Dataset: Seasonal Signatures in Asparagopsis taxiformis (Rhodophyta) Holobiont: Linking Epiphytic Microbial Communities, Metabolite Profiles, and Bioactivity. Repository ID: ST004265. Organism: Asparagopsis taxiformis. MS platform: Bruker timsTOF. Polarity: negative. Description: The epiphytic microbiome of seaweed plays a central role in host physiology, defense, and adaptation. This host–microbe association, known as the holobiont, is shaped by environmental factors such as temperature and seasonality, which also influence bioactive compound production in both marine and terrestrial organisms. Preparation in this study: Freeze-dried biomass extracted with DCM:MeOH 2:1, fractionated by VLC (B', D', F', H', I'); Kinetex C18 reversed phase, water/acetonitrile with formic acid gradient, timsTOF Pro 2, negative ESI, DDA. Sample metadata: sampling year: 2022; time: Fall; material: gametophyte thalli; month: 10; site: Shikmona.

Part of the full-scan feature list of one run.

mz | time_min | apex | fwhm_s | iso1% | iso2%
376.7495 | 4.77 | 1.7e3 | 14 | - | -
420.7763 | 4.77 | 1.5e3 | 7 | - | -
532.6739 | 4.77 | 1.5e3 | 21 | - | -
552.6492 | 4.80 | 4.0e3 | 6 | - | -
242.1765 | 4.80 | 3.4e3 | 9 | - | -
204.9334 | 4.80 | 3.3e3 | 13 | - | -
424.7534 | 4.80 | 2.1e3 | 21 | - | -
144.9650 | 4.80 | 1.7e3 | 176 | - | -
374.7529 | 4.80 | 1.7e3 | 17 | - | -
372.7544 | 4.80 | 1.7e3 | 9 | - | -
256.8462 | 4.80 | 1.6e3 | 10 | - | -
202.9354 | 4.82 | 3.9e3 | 10 | - | -
426.7512 | 4.82 | 3.9e3 | 19 | - | -
408.7579 | 4.82 | 2.8e3 | 14 | - | -
316.8139 | 4.82 | 2.1e3 | 23 | - | -
328.9709 | 4.82 | 1.8e3 | 9 | - | -
660.6001 | 4.82 | 1.6e3 | 6 | - | -
580.5876 | 4.82 | 1.5e3 | 7 | - | -
228.9324 | 4.82 | 1.4e3 | 29 | - | -
593.6111 | 4.84 | 4.1e3 | 32 | - | -
346.7789 | 4.84 | 3.4e3 | 113 | - | -
346.7357 | 4.84 | 3.1e3 | 32 | - | -
406.7585 | 4.84 | 2.9e3 | 19 | - | -
578.5887 | 4.84 | 2.3e3 | 19 | - | -
428.7487 | 4.84 | 2.2e3 | 19 | - | -
574.5791 | 4.84 | 2.2e3 | 34 | - | -
438.7677 | 4.84 | 1.9e3 | 6 | - | -
392.7624 | 4.84 | 1.9e3 | 15 | - | -
195.1391 | 4.84 | 1.8e3 | 6 | - | -
554.5680 | 4.84 | 1.5e3 | 19 | - | -
530.6767 | 4.84 | 1.2e3 | 16 | - | -
182.8856 | 4.87 | 8.1e3 | 22 | - | -
374.7291 | 4.87 | 4.9e3 | 23 | - | -
209.1549 | 4.87 | 4.6e3 | 10 | - | -
253.1452 | 4.87 | 4.6e3 | 10 | - | -
372.7315 | 4.87 | 4.1e3 | 22 | - | -
386.7481 | 4.87 | 3.8e3 | 29 | - | -
266.8077 | 4.87 | 3.0e3 | 21 | - | -
374.9184 | 4.87 | 2.9e3 | 7 | - | -
372.9208 | 4.87 | 2.4e3 | 12 | - | -
